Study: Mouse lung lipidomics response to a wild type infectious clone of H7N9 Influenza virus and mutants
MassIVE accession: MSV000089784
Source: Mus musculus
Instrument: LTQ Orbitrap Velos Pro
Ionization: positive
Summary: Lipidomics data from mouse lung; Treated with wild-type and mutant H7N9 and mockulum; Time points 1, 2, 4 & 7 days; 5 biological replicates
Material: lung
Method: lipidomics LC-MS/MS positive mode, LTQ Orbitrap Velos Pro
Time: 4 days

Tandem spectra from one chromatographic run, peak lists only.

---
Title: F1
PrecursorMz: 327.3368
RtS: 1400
MZ: [98.984,104.102,105.034,109.101,174.992,233.035,251.000,302.817,307.198,309.183]
abundance: [999,16,25,29,332,20,61,15,14,17]

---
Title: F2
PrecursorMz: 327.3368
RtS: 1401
MZ: [99.093,174.969,239.216,250.983,251.873,253.176,267.254,282.311,283.184,285.226,295.259,299.374,309.264,310.272]
abundance: [21,83,30,999,61,65,131,30,26,51,20,27,209,54]

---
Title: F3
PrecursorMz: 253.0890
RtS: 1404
MZ: [111.106,125.072,169.004,177.066,179.059,181.196,193.141,195.128,197.207,207.171,211.018,217.221,235.172,236.235]
abundance: [38,69,94,56,71,46,169,457,197,105,859,173,999,62]

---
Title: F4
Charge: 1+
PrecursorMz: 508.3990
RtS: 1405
MZ: [305.100,307.124,367.309,421.303,431.162,443.734,445.301,446.324,448.360,449.448,462.303,463.301,490.295,491.425]
abundance: [34,231,104,16,25,11,999,16,24,18,13,347,131,14]

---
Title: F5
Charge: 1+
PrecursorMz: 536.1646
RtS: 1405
MZ: [147.065,149.045,167.055,221.084,223.063,225.043,239.095,281.051,299.062,326.965,341.017,344.976,359.029,415.036]
abundance: [50,564,108,125,115,37,61,825,999,69,113,224,156,470]

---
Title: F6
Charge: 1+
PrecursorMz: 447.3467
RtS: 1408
MZ: [85.096,141.023,163.072,289.042,307.284,311.378,313.357,366.284,384.286,387.189,402.330,429.298,430.381,431.141]
abundance: [158,810,51,999,356,56,67,44,48,208,64,352,79,791]

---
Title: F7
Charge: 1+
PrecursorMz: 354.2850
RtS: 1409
MZ: [103.041,119.067,123.087,151.119,175.029,267.022,294.190,296.174,309.126,310.285,319.349,336.353,337.231]
abundance: [999,15,10,12,679,67,10,13,52,14,12,154,321]

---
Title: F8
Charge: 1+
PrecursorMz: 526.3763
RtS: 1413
MZ: [184.060,185.040,186.025,421.426,463.490,465.277,466.312,470.178,481.419,506.413,508.412,509.428]
abundance: [117,49,49,14,61,159,15,16,41,32,999,72]

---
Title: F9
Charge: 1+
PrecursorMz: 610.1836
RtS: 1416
MZ: [149.045,167.055,184.073,221.084,239.094,266.998,281.051,285.009,299.061,344.976,355.069,400.984,415.036,418.995]
abundance: [485,105,285,542,260,124,347,999,405,131,804,254,61,140]

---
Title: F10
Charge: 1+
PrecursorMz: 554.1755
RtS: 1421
MZ: [123.079,371.055,447.097,463.263,473.466,490.462,491.397,494.344,509.435,518.281,519.264,535.455,536.737,537.440]
abundance: [52,355,58,42,96,68,213,51,266,70,56,50,344,999]

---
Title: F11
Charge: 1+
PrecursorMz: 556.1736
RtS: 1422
MZ: [371.183,373.113,381.296,475.428,483.417,493.418,495.535,510.399,511.453,513.501,521.240,537.522,538.438,539.438]
abundance: [144,166,115,258,120,317,92,179,375,100,119,125,873,999]

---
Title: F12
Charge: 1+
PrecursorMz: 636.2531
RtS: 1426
MZ: [183.982,309.167,353.207,371.125,495.444,519.325,524.373,573.331,576.414,579.426,591.281,617.502,618.420,619.358]
abundance: [709,219,346,999,240,170,352,212,146,213,545,314,793,323]

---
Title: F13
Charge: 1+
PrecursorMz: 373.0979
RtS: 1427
MZ: [149.045,195.036,197.040,266.998,268.996,270.974,283.050,283.263,284.267,285.010,286.010,287.006,301.057,357.067]
abundance: [42,34,43,37,183,32,35,126,32,235,154,999,71,737]

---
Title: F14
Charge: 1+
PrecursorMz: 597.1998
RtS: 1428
MZ: [219.134,339.275,367.353,456.429,533.360,534.414,539.380,541.229,551.578,552.496,561.249,578.452,579.384,580.278]
abundance: [650,387,724,788,473,960,667,303,487,406,467,431,999,460]

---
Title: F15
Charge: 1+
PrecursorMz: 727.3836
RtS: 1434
MZ: [421.448,581.518,591.559,595.615,597.300,607.639,629.646,667.504,668.780,669.557,681.682,695.462,709.488,710.650]
abundance: [125,134,176,125,129,134,999,350,280,994,134,142,557,147]

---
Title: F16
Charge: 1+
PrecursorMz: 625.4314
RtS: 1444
MZ: [219.098,221.023,295.159,296.147,369.178,370.172,440.457,483.541,484.482,565.041,567.364,580.468,607.256,608.266]
abundance: [694,265,197,204,268,254,388,165,225,215,259,236,939,999]

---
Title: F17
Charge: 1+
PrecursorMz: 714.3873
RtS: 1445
MZ: [100.113,181.026,184.073,189.033,245.094,283.109,313.120,369.183,501.142,513.506,531.976,557.206,613.268,669.331]
abundance: [20,101,315,18,50,85,270,776,24,19,19,538,999,549]

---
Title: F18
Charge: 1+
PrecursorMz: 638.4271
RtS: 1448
MZ: [100.112,101.116,102.852,184.073,301.211,341.951,395.087,438.839,521.535,526.189,527.186,582.244,583.247,589.786]
abundance: [999,180,51,133,97,40,57,44,47,106,346,160,896,41]

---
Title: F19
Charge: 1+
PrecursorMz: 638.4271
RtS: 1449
MZ: [373.148,383.208,551.371,576.432,579.269,581.289,582.252,583.297,584.325,593.522,594.514,604.100,621.352,622.260]
abundance: [37,65,34,95,50,70,193,999,95,63,236,41,259,103]

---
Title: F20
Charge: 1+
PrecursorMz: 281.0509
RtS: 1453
MZ: [105.046,123.070,179.042,207.125,221.208,223.227,235.215,237.146,239.110,245.207,253.102,262.319,263.197,264.181]
abundance: [76,67,50,70,225,100,154,60,112,272,89,116,999,173]

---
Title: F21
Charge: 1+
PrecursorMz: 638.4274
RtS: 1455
MZ: [100.112,184.073,283.266,337.023,338.024,354.189,393.086,394.089,469.102,470.117,525.177,526.182,581.241,582.244]
abundance: [373,90,24,54,28,31,110,92,24,34,105,389,120,999]

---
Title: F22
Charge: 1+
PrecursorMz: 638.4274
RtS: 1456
MZ: [453.448,497.492,525.260,526.240,557.574,575.538,578.478,580.380,581.324,582.292,583.339,593.484,620.463,621.466]
abundance: [17,22,14,29,18,50,21,20,157,999,53,137,94,32]

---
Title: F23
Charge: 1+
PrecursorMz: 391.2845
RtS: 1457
MZ: [113.068,148.944,166.977,251.057,260.092,261.075,279.111,279.964,328.167,330.959,333.270,346.275,373.269,374.240]
abundance: [387,962,213,20,30,202,999,21,29,15,15,38,126,68]

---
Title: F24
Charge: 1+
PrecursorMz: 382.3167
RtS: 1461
MZ: [103.029,175.013,284.715,301.180,318.975,321.174,322.211,323.154,337.158,338.264,339.329,364.234,365.192,382.321]
abundance: [999,595,34,35,53,31,41,70,320,82,33,552,139,108]

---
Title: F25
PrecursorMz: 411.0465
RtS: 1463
MZ: [217.018,327.078,369.126]
abundance: [999,30,35]

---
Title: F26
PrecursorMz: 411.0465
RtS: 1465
MZ: [216.970,351.355,366.300,369.096,370.278,392.452,393.171]
abundance: [999,17,15,11,25,26,84]

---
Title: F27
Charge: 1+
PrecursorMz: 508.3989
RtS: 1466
MZ: [141.159,166.983,289.193,305.154,307.124,367.366,421.240,445.278,446.223,462.289,463.335,490.419,491.336]
abundance: [20,14,31,15,356,26,16,999,15,17,357,59,18]

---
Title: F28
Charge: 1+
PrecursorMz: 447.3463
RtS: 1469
MZ: [85.034,99.091,141.079,148.987,289.020,307.179,342.152,343.109,384.262,387.132,402.391,403.285,429.299,431.039]
abundance: [167,137,581,56,999,256,37,125,57,49,79,77,289,806]

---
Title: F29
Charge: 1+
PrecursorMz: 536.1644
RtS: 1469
MZ: [147.065,149.045,167.055,221.084,223.064,225.043,239.095,281.051,299.062,326.966,341.018,344.976,359.028,415.036]
abundance: [53,721,144,139,90,83,56,821,999,102,100,384,119,177]

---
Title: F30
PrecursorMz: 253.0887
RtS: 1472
MZ: [137.031,141.022,151.180,174.912,183.037,193.039,195.021,197.092,207.173,210.975,217.153,225.256,235.144,236.026]
abundance: [54,50,79,81,46,144,424,95,199,635,310,65,999,81]

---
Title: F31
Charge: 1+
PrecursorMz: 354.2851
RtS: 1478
MZ: [103.043,175.049,267.030,294.321,295.195,296.245,309.226,312.384,313.169,336.339,337.259]
abundance: [999,707,79,20,56,14,48,11,58,125,318]

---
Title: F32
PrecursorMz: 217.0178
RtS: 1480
MZ: [115.014,129.050,155.068,157.075,158.017,159.123,173.050,175.040,176.004,185.066,188.992,193.983,199.027,200.111]
abundance: [63,95,416,520,56,134,660,98,999,73,85,62,765,93]

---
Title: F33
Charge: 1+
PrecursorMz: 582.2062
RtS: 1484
MZ: [222.934,296.979,355.127,371.096,433.190,447.213,501.438,519.239,525.226,526.189,536.589,537.390,564.451,565.575]
abundance: [41,14,38,999,18,21,18,197,30,103,20,57,61,19]

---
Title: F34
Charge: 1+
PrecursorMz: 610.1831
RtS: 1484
MZ: [149.045,167.055,221.084,239.095,266.999,281.051,285.009,299.061,344.976,355.069,400.984,415.036,418.995,425.323]
abundance: [152,36,266,121,47,157,270,199,48,999,115,97,63,24]

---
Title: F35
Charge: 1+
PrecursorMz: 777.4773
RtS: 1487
MZ: [95.877,135.080,149.096,163.147,184.073,189.128,191.143,318.145,330.332,377.242,513.302,541.662,647.690,666.743]
abundance: [29,174,133,48,143,63,999,49,27,26,29,27,27,28]

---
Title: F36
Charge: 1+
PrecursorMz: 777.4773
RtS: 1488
MZ: [191.118,321.158,377.248,422.328,463.376,584.293,591.461,592.562,640.335,678.530,696.421,714.437,717.739,759.555]
abundance: [25,82,61,32,32,55,33,137,116,35,999,35,31,146]

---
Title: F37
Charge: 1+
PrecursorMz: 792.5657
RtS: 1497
MZ: [489.409,508.330,605.606,606.576,607.609,608.436,651.653,657.607,669.527,705.519,747.411,774.617,775.626,783.817]
abundance: [21,17,108,191,999,29,80,20,22,26,22,120,23,29]

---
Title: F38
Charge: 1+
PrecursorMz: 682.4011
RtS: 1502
MZ: [165.031,241.062,297.125,353.187,525.218,581.281,637.342]
abundance: [20,11,22,306,66,493,999]

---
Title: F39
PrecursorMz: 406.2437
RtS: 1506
MZ: [99.132,100.094,125.092,187.151,195.118,276.195,309.223,332.255,343.161,346.103,361.251,370.315,388.199,389.186]
abundance: [151,280,123,111,103,604,198,167,464,339,687,128,999,464]

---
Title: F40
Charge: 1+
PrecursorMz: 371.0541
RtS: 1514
MZ: [128.999,147.054,195.003,241.149,259.190,268.829,294.993,310.863,325.241,326.258,328.973,352.385,353.126,355.090]
abundance: [57,73,236,74,242,43,111,84,41,40,911,30,192,999]

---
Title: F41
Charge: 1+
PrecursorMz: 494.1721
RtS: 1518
MZ: [184.090,293.123,307.173,364.321,413.402,431.294,434.493,445.279,448.412,449.374,458.397,475.399,476.326,477.352]
abundance: [70,68,77,66,102,483,102,57,173,999,79,225,705,152]

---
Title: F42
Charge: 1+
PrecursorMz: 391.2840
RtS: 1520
MZ: [71.100,113.090,148.933,166.977,169.059,260.953,277.318,279.120,280.168,335.075,345.299,346.252,373.292,374.288]
abundance: [125,378,999,182,17,245,17,941,17,27,16,33,118,39]

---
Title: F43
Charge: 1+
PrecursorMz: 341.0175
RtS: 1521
MZ: [173.004,186.992,209.077,237.139,243.075,281.280,285.060,295.350,298.367,299.188,322.254,323.231,324.985,326.026]
abundance: [165,248,122,136,135,551,287,173,141,437,360,628,999,394]

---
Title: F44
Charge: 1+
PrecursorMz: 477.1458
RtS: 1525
MZ: [283.128,326.959,329.184,341.286,370.162,403.348,414.319,419.325,431.321,435.379,445.255,458.487,459.329,460.282]
abundance: [90,69,79,109,117,80,123,103,88,82,77,145,999,673]

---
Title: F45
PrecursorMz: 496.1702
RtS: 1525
MZ: [104.085,184.026,355.300,391.903,415.407,425.332,433.444,435.236,436.274,450.388,451.427,477.436,478.387,479.378]
abundance: [50,179,92,22,37,120,76,28,48,24,159,23,999,134]

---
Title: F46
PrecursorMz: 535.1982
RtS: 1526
MZ: [195.027,329.179,341.122,405.305,421.316,447.348,461.192,472.376,475.290,477.317,490.338,516.535,517.364,518.356]
abundance: [88,70,443,125,75,94,84,84,338,75,182,234,999,74]

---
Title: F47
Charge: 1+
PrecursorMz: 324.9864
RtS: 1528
MZ: [123.063,169.078,181.085,193.093,209.057,212.092,237.137,251.220,265.177,267.201,279.146,280.148,289.330,307.219]
abundance: [100,66,72,71,84,124,91,73,232,141,240,128,190,999]

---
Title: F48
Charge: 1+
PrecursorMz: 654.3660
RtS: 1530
MZ: [469.402,513.480,531.565,555.520,573.577,591.488,594.589,596.393,609.535,611.564,635.581,636.630,637.378,638.353]
abundance: [106,36,42,60,72,239,78,44,79,46,47,396,999,36]

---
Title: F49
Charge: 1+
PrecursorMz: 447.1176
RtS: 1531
MZ: [149.045,151.041,167.055,225.044,227.039,259.013,326.983,335.045,341.018,342.017,343.015,359.027,360.028,361.026]
abundance: [340,178,92,79,80,172,78,62,118,90,658,164,158,999]

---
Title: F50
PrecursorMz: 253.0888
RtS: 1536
MZ: [99.112,109.144,168.968,174.997,179.142,193.007,194.085,195.002,197.073,207.136,210.951,217.197,225.170,235.155]
abundance: [58,64,55,49,82,173,56,567,148,108,785,225,51,999]

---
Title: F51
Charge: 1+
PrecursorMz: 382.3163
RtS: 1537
MZ: [103.028,175.052,308.177,319.233,322.202,323.326,324.245,336.309,337.201,341.292,346.317,347.383,364.290,365.265]
abundance: [999,414,32,58,74,33,45,32,220,205,48,66,388,135]

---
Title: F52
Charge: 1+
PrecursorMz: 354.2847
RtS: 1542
MZ: [103.051,175.023,192.117,266.957,309.070,312.332,318.265,319.238,336.213,337.204]
abundance: [999,719,12,74,46,13,10,12,105,350]

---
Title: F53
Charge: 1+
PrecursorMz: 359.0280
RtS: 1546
MZ: [229.200,233.062,245.145,247.186,269.261,295.286,296.138,298.961,313.169,314.119,315.092,323.098,341.100,342.192]
abundance: [107,77,81,91,113,130,140,155,231,999,99,93,903,303]

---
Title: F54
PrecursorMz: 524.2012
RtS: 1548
MZ: [104.107,184.073,258.109,339.289,341.309,361.029,431.088,506.359]
abundance: [586,999,17,26,22,13,12,137]

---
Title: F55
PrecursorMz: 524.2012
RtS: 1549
MZ: [183.973,307.153,339.188,373.093,445.296,446.178,447.101,448.169,461.400,479.087,505.612,506.372,507.354]
abundance: [175,13,35,22,26,86,999,13,29,111,31,746,40]

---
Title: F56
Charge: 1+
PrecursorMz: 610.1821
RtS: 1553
MZ: [149.045,167.055,221.084,225.043,239.095,266.999,281.051,285.009,299.061,344.976,355.069,400.984,415.037,418.994]
abundance: [475,84,569,66,263,161,370,999,481,159,981,286,75,135]

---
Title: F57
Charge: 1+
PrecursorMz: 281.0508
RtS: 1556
MZ: [105.071,163.173,165.119,169.194,171.202,199.106,207.158,211.199,221.112,223.041,235.273,245.254,263.216,264.234]
abundance: [89,47,49,48,45,47,73,47,232,67,136,130,999,48]

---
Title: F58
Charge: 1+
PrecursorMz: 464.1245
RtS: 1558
MZ: [137.126,307.145,334.141,390.276,401.285,404.350,406.236,408.052,419.229,427.358,429.286,445.432,446.442,447.157]
abundance: [52,34,89,41,136,81,74,31,637,32,44,201,791,999]

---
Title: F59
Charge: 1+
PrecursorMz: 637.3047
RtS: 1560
MZ: [100.112,133.086,147.117,184.073,239.046,295.111,337.023,353.187,393.086,449.148,469.117,525.179,581.241,637.304]
abundance: [14,24,33,53,13,13,77,29,191,55,56,423,999,966]

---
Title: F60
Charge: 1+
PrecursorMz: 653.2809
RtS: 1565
MZ: [99.026,147.117,255.024,273.035,311.086,329.097,353.001,385.160,409.063,465.127,485.095,541.157,597.219,653.282]
abundance: [44,18,12,14,15,173,35,33,151,12,53,599,999,366]

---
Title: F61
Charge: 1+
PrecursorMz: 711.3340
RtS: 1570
MZ: [369.159,429.166,455.008,495.437,565.401,613.494,630.576,648.575,653.375,666.417,668.369,692.763,693.625,694.559]
abundance: [120,117,198,137,249,295,140,328,999,599,156,261,878,183]

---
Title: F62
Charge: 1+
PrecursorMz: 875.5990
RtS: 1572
MZ: [576.299,577.336,615.585,657.497,689.823,690.714,703.599,734.531,761.665,788.647,815.622,817.585,843.710,857.666]
abundance: [59,51,51,52,66,602,86,62,160,161,104,999,85,540]

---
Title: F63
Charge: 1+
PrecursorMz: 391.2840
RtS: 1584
MZ: [113.079,148.956,166.937,260.150,261.063,279.091,317.329,331.275,335.132,346.212,355.294,373.299,374.249,391.286]
abundance: [342,981,182,38,228,999,15,15,18,33,15,106,20,52]

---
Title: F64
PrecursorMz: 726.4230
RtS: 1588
MZ: [181.026,184.073,191.247,244.952,357.877,369.182,409.411,447.169,452.355,601.587,625.521,625.582]
abundance: [99,189,47,43,53,999,48,311,49,48,43,50]

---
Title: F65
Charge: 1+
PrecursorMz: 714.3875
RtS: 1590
MZ: [163.112,181.026,184.073,219.174,245.093,283.109,313.119,339.170,369.182,383.198,501.146,557.205,613.268,669.331]
abundance: [19,65,192,40,30,41,135,27,620,13,14,345,999,789]

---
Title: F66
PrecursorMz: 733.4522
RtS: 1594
MZ: [184.032,185.027,505.566,548.542,563.625,635.645,670.543,673.477,697.603,698.570,715.457,716.571,722.704,724.605]
abundance: [999,98,51,54,43,62,65,55,55,42,305,117,59,51]

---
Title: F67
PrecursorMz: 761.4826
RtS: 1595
MZ: [135.080,149.045,151.075,184.073,185.077,191.143,207.137,221.087,355.068,361.026,452.220,508.280,642.347,698.420]
abundance: [15,15,107,999,124,293,125,12,14,14,16,12,18,11]

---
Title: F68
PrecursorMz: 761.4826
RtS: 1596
MZ: [184.052,207.070,280.998,410.179,548.377,576.557,604.356,642.430,660.403,698.433,715.795,716.478,717.162,743.451]
abundance: [168,95,47,68,92,116,66,74,100,905,102,999,88,140]

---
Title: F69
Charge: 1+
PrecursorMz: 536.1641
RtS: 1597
MZ: [147.066,149.045,167.055,221.084,223.064,225.043,239.095,281.051,299.062,326.966,341.018,344.976,359.029,415.036]
abundance: [63,727,156,148,90,81,62,863,999,97,99,390,154,197]

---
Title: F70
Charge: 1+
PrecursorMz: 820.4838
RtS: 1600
MZ: [536.306,564.298,577.674,627.091,634.788,635.601,733.552,761.728,773.430,784.780,788.559,789.527,802.638,803.563]
abundance: [121,79,128,85,176,651,171,114,646,176,144,999,644,167]

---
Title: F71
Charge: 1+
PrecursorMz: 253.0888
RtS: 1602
MZ: [59.065,123.092,153.047,169.017,175.219,189.092,193.077,195.090,196.824,207.234,211.013,217.197,225.226,235.130]
abundance: [277,54,53,60,60,52,153,539,88,128,799,107,64,999]

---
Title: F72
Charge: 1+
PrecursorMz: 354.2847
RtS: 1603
MZ: [103.048,163.043,175.031,266.964,285.040,291.216,294.275,296.228,309.208,318.249,336.320,337.243]
abundance: [999,11,731,101,13,11,12,10,47,18,102,348]

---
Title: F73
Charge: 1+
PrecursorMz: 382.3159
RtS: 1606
MZ: [103.017,175.059,297.076,319.238,322.179,323.311,325.026,337.205,338.215,346.314,353.183,354.193,364.235,365.212]
abundance: [999,490,24,48,49,27,24,272,22,28,19,22,371,146]

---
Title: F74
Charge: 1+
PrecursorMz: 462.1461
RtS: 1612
MZ: [304.238,332.196,381.255,399.183,402.105,417.255,427.358,443.380,444.472,445.118,446.058]
abundance: [12,15,18,67,23,56,11,19,158,999,27]

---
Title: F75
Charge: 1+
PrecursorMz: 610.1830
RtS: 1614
MZ: [149.045,167.055,221.084,225.042,239.094,266.999,281.051,285.009,299.061,344.976,355.069,400.984,415.037,418.995]
abundance: [189,36,287,28,129,60,162,374,211,58,999,134,87,71]

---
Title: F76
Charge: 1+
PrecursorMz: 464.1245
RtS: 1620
MZ: [123.054,334.278,401.393,403.440,404.418,406.387,419.211,419.862,427.676,429.391,445.418,446.436,447.182,448.229]
abundance: [59,104,60,60,124,44,574,53,62,42,389,870,999,46]

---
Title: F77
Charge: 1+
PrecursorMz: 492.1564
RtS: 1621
MZ: [141.080,289.145,362.282,371.274,411.322,429.245,432.270,447.315,448.001,473.446,474.406,475.371]
abundance: [47,47,20,11,20,37,26,999,37,46,168,35]

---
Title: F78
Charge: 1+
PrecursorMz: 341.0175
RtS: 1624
MZ: [113.055,123.071,229.174,253.252,281.317,285.313,296.336,297.274,299.332,322.275,323.232,324.399,325.122,326.074]
abundance: [177,190,196,278,721,464,332,273,494,334,999,297,394,446]

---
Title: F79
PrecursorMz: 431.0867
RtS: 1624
MZ: [98.984,149.045,150.044,151.042,167.055,208.953,311.295,326.985,341.018,342.019,343.016,359.029,360.029,361.026]
abundance: [926,450,69,171,85,133,292,117,125,111,636,182,188,999]

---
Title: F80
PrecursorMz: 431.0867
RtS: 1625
MZ: [208.888,237.010,311.270,312.301,318.901,320.875,340.971,341.991,342.981,343.882,361.050,386.231,413.307,414.987]
abundance: [24,38,91,29,119,184,146,142,999,21,26,19,38,109]

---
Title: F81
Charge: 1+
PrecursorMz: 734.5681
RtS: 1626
MZ: [183.990,184.944,497.426,550.546,603.530,637.589,650.515,661.570,672.570,675.769,677.403,699.492,717.566,718.388]
abundance: [999,199,25,100,28,30,26,38,57,39,37,35,108,30]

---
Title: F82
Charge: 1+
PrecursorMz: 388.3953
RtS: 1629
MZ: [100.117,163.032,209.134,251.190,287.146,297.346,307.211,309.099,325.183,343.281,344.127,370.288,371.292,388.391]
abundance: [10,8,10,12,8,19,17,9,112,140,9,58,59,999]

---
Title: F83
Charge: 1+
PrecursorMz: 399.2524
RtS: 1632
MZ: [111.063,128.997,199.016,255.112,273.219,287.241,296.280,299.138,300.301,353.287,354.347,363.233,381.299,382.104]
abundance: [10,52,125,251,93,17,11,999,20,74,39,13,100,21]

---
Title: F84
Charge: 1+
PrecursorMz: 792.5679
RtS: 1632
MZ: [123.081,147.115,184.073,185.076,186.078,233.749,327.879,340.292,341.306,415.694,509.204,607.556,612.184,642.950]
abundance: [51,50,999,102,54,49,52,49,61,51,76,324,47,51]

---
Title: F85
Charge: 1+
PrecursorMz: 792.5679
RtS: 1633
MZ: [183.962,385.315,605.545,606.592,607.594,608.459,651.636,694.653,729.560,732.579,734.254,747.656,774.632,775.754]
abundance: [28,15,149,189,999,56,51,17,21,14,15,20,178,35]

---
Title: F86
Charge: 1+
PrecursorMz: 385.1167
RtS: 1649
MZ: [95.086,103.075,149.045,163.060,167.055,181.071,237.079,281.051,297.046,299.061,324.326,385.117]
abundance: [10,18,177,999,34,271,53,194,45,229,168,13]

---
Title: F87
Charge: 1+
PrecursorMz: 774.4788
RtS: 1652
MZ: [184.040,512.659,589.623,615.511,633.681,638.687,651.413,655.693,674.585,687.318,738.574,755.738,756.623,757.646]
abundance: [111,48,297,68,164,39,53,46,188,55,85,45,999,73]

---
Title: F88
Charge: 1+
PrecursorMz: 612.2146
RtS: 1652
MZ: [149.045,221.084,237.079,239.095,281.051,283.048,285.010,287.007,299.062,301.059,355.070,356.070,357.067,402.982]
abundance: [254,236,186,109,152,108,243,190,197,105,641,296,999,136]

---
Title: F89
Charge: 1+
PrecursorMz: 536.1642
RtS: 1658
MZ: [147.066,149.045,167.055,221.084,223.063,225.042,239.095,281.051,299.062,326.966,341.018,344.976,359.029,415.036]
abundance: [43,603,106,132,92,40,66,798,999,61,115,244,150,465]

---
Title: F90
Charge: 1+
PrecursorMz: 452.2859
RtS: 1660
MZ: [191.096,258.289,371.292,378.107,389.366,392.305,394.069,396.034,407.308,408.102,416.386,417.181,434.339,435.240]
abundance: [32,67,33,36,67,55,83,28,999,59,81,29,348,276]

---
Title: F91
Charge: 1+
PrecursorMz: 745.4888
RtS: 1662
MZ: [191.085,325.237,410.131,508.340,532.253,588.176,604.618,644.343,647.592,685.452,699.526,700.400,726.786,727.542]
abundance: [511,57,270,56,224,233,112,832,98,62,81,999,50,164]
